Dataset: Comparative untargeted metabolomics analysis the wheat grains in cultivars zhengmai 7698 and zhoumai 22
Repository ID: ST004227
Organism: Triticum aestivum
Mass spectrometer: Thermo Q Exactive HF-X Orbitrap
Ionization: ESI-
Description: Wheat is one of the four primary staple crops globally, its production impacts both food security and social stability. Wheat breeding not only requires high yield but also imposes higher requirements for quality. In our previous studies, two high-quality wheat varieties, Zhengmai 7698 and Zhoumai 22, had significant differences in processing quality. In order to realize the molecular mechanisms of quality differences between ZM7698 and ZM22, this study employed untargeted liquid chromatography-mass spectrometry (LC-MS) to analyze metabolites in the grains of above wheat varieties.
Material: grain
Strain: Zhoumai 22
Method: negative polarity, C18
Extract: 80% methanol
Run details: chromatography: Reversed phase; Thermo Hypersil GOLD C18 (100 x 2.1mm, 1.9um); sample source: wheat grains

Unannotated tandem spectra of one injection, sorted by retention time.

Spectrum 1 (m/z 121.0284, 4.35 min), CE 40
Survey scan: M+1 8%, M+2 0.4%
<pre>
121.028=100
88.917=7
51.802=7
62.540=7
62.362=7
61.909=6
57.383=6
</pre>

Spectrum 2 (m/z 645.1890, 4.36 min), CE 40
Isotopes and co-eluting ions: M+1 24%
<pre>
214.877=100
300.980=24
257.776=9
313.992=8
607.829=8
256.108=7
</pre>

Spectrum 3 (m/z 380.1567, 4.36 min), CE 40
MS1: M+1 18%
<pre>
380.161=100
71.013=39
178.048=22
195.189=22
225.848=21
98.896=21
</pre>

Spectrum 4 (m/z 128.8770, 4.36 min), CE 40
<pre>
108.699=100
127.112=90
</pre>

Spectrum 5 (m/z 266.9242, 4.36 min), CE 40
<pre>
151.047=100
151.027=67
150.043=66
135.031=62
65.950=45
98.043=44
198.938=44
</pre>

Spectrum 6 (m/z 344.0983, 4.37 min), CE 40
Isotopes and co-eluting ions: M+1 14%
<pre>
344.100=100
164.036=88
59.013=35
300.983=30
138.042=29
</pre>

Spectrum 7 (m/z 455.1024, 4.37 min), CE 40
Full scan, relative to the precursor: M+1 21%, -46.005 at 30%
<pre>
300.990=100
112.985=43
214.833=38
108.886=32
84.057=32
</pre>

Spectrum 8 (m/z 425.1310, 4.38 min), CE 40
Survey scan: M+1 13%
<pre>
425.133=100
300.991=53
191.920=47
347.078=42
223.004=41
</pre>

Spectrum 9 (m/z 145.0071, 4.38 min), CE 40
<pre>
62.403=100
103.657=70
56.361=70
70.305=68
</pre>

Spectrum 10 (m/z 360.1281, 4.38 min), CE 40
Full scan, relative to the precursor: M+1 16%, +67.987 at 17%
<pre>
130.088=100
215.126=41
215.138=35
295.211=34
80.045=32
152.194=31
130.078=29
188.923=27
</pre>

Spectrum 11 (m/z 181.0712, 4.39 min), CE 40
<pre>
136.983=100
112.984=47
92.993=46
181.071=28
92.919=26
136.909=21
101.023=14
71.013=12
89.023=11
59.013=10
152.917=10
166.026=8
68.995=5
86.986=4
163.063=4
151.004=4
119.035=4
85.029=3
73.029=3
</pre>

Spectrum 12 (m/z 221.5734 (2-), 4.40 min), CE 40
<pre>
192.928=100
218.063=46
174.920=42
153.018=39
218.036=32
206.025=24
301.002=20
202.915=18
193.930=15
117.015=15
248.607=15
158.924=14
158.957=14
162.785=14
122.839=13
101.024=13
161.486=13
433.919=12
94.082=12
58.196=11
</pre>

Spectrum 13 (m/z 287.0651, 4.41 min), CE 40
<pre>
219.965=100
241.085=71
157.077=47
219.079=41
141.079=22
</pre>

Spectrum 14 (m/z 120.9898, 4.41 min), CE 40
<pre>
88.108=100
63.510=96
51.486=88
</pre>

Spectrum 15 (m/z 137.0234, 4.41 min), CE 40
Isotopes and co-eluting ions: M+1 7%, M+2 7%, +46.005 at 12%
<pre>
62.411=100
62.959=61
85.972=60
50.256=56
86.141=54
81.976=53
78.718=53
55.699=48
</pre>

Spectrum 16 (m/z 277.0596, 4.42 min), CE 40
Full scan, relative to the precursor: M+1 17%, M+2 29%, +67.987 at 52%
<pre>
217.023=100
241.201=16
62.380=16
189.531=15
186.699=14
158.389=14
126.035=12
57.110=11
50.235=11
61.775=11
</pre>

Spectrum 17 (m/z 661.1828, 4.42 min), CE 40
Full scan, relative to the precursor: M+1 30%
<pre>
507.038=100
179.188=85
568.268=84
658.183=84
230.159=80
181.819=77
199.993=75
92.867=72
84.015=68
</pre>

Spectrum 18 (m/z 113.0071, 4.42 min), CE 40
<pre>
88.004=100
50.007=100
67.953=97
67.947=96
79.100=96
90.029=95
79.989=89
52.908=89
90.862=87
62.984=87
69.023=79
</pre>

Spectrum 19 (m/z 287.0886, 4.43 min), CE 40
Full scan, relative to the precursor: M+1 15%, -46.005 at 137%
<pre>
216.059=100
241.086=47
157.078=45
219.080=36
218.984=22
159.888=13
208.084=11
139.100=11
</pre>

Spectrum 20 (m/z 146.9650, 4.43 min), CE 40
<pre>
62.381=100
80.792=98
102.942=91
66.827=91
93.555=87
77.234=86
52.726=82
</pre>

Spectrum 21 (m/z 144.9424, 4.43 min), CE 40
<pre>
62.402=100
98.285=79
97.247=68
</pre>

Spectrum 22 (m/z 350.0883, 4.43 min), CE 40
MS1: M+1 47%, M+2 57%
<pre>
220.000=100
144.046=55
300.990=33
62.360=30
103.220=23
74.223=19
</pre>

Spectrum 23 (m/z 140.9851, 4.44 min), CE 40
<pre>
62.418=100
62.422=70
75.454=65
88.530=62
</pre>

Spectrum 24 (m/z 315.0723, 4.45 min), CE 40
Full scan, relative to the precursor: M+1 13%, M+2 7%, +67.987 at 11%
<pre>
315.073=100
108.021=62
152.011=60
153.018=39
109.029=22
301.000=17
60.085=6
307.840=6
85.100=6
143.857=5
</pre>

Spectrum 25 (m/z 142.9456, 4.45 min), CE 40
<pre>
126.901=100
109.045=97
59.473=95
76.023=94
124.318=92
126.766=89
57.702=87
66.353=85
</pre>

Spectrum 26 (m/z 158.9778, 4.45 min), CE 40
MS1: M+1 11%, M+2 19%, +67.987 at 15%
<pre>
130.983=100
102.988=33
86.993=10
158.980=6
114.988=5
68.995=3
73.029=3
97.066=3
70.998=3
129.020=3
99.009=2
92.995=2
</pre>

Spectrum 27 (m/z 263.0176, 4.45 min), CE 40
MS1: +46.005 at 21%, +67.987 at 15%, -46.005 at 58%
<pre>
216.173=100
216.199=35
137.024=24
195.031=20
147.068=18
</pre>

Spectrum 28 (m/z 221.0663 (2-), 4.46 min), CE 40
<pre>
192.928=100
217.227=79
153.018=52
174.920=43
300.983=24
202.915=22
158.924=18
217.253=18
101.024=16
221.067=16
92.995=15
62.380=15
107.607=14
62.377=13
86.909=12
196.975=10
</pre>

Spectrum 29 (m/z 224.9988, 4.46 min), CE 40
<pre>
89.023=100
225.002=74
179.057=50
59.013=41
92.995=39
140.998=31
181.099=28
217.937=25
57.988=19
88.968=18
</pre>

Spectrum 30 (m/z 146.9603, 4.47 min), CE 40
<pre>
62.410=100
62.406=64
59.859=49
75.303=44
</pre>

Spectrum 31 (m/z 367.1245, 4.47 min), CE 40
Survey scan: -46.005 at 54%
<pre>
300.980=100
59.013=75
51.957=56
51.911=55
</pre>

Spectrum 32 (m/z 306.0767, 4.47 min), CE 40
<pre>
300.983=100
144.046=91
159.038=51
79.083=47
107.953=44
</pre>

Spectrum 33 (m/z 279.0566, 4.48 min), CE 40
<pre>
71.013=100
59.013=98
121.972=95
102.081=89
211.073=88
232.929=82
</pre>

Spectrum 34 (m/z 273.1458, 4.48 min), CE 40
<pre>
217.944=100
92.995=17
211.784=16
118.921=14
88.997=14
96.859=14
60.015=14
69.997=13
86.049=13
56.048=13
</pre>

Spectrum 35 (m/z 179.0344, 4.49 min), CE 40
<pre>
134.987=100
90.997=42
150.953=21
179.037=11
59.013=8
92.995=7
122.959=5
89.024=5
71.013=4
136.017=3
110.976=3
151.041=3
164.012=3
135.046=2
161.046=2
87.008=2
90.924=2
</pre>

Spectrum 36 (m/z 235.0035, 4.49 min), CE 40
<pre>
217.110=100
217.085=33
166.926=33
148.041=29
235.004=21
138.929=16
68.976=14
56.940=14
</pre>

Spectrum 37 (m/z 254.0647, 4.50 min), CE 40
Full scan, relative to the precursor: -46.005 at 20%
<pre>
215.637=100
254.068=33
62.397=20
215.662=19
160.399=13
54.399=12
62.222=11
191.595=11
117.428=10
</pre>

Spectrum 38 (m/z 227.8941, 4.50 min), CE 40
<pre>
217.082=100
159.980=19
131.984=15
90.112=11
102.119=10
52.034=10
55.015=10
</pre>

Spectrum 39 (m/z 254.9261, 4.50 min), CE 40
<pre>
186.932=100
208.973=38
170.988=38
142.993=31
190.995=27
217.059=23
217.106=23
</pre>

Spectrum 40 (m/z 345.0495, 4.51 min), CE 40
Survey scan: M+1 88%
<pre>
220.010=100
345.053=87
96.960=31
213.054=29
301.005=26
259.015=22
209.065=22
268.922=16
</pre>

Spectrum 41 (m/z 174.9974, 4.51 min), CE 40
<pre>
146.960=100
118.965=30
</pre>

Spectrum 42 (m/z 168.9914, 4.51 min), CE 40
<pre>
168.991=100
125.024=33
97.029=32
140.952=30
96.961=25
112.956=22
124.958=22
125.097=18
101.024=16
125.061=15
124.886=15
92.995=14
148.987=14
140.925=13
104.996=12
51.903=12
94.052=11
</pre>

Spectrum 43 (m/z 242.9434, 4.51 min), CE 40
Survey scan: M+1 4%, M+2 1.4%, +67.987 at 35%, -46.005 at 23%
<pre>
174.955=100
146.960=78
118.965=15
87.008=6
</pre>

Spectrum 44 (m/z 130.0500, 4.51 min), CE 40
<pre>
62.398=100
90.972=61
95.026=57
89.595=54
</pre>

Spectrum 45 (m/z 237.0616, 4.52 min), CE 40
<pre>
152.997=100
104.995=74
132.991=71
151.040=71
103.920=67
107.906=56
74.971=49
</pre>

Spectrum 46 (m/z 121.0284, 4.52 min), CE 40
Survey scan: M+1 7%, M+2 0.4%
<pre>
121.028=100
62.378=10
54.081=6
91.605=5
52.677=5
58.906=5
</pre>

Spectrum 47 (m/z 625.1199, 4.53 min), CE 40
<pre>
215.086=100
300.980=22
603.151=11
610.502=11
550.895=11
205.853=10
240.135=10
246.295=9
179.006=9
60.892=8
</pre>

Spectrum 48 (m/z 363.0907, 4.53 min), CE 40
<pre>
295.107=100
226.968=78
158.980=72
300.987=66
278.743=51
243.034=47
193.886=44
118.917=41
124.980=41
</pre>

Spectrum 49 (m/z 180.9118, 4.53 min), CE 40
<pre>
136.983=100
112.985=59
92.993=40
92.919=25
136.909=20
89.023=12
101.023=12
71.013=11
59.013=10
68.994=8
152.916=7
166.026=7
86.986=5
73.029=4
119.035=3
180.913=3
113.024=3
160.986=3
151.003=3
163.061=2
132.991=2
</pre>

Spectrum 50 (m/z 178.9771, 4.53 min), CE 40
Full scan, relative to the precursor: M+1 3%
<pre>
134.987=100
90.997=41
178.979=31
150.953=21
59.013=6
122.958=6
92.995=6
71.013=5
110.976=4
89.024=4
87.008=3
161.046=3
78.958=3
122.894=2
164.013=2
108.021=2
113.004=2
130.995=2
138.984=2
</pre>

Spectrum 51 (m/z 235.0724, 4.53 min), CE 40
<pre>
235.075=100
166.926=78
148.041=55
151.002=25
53.063=22
</pre>
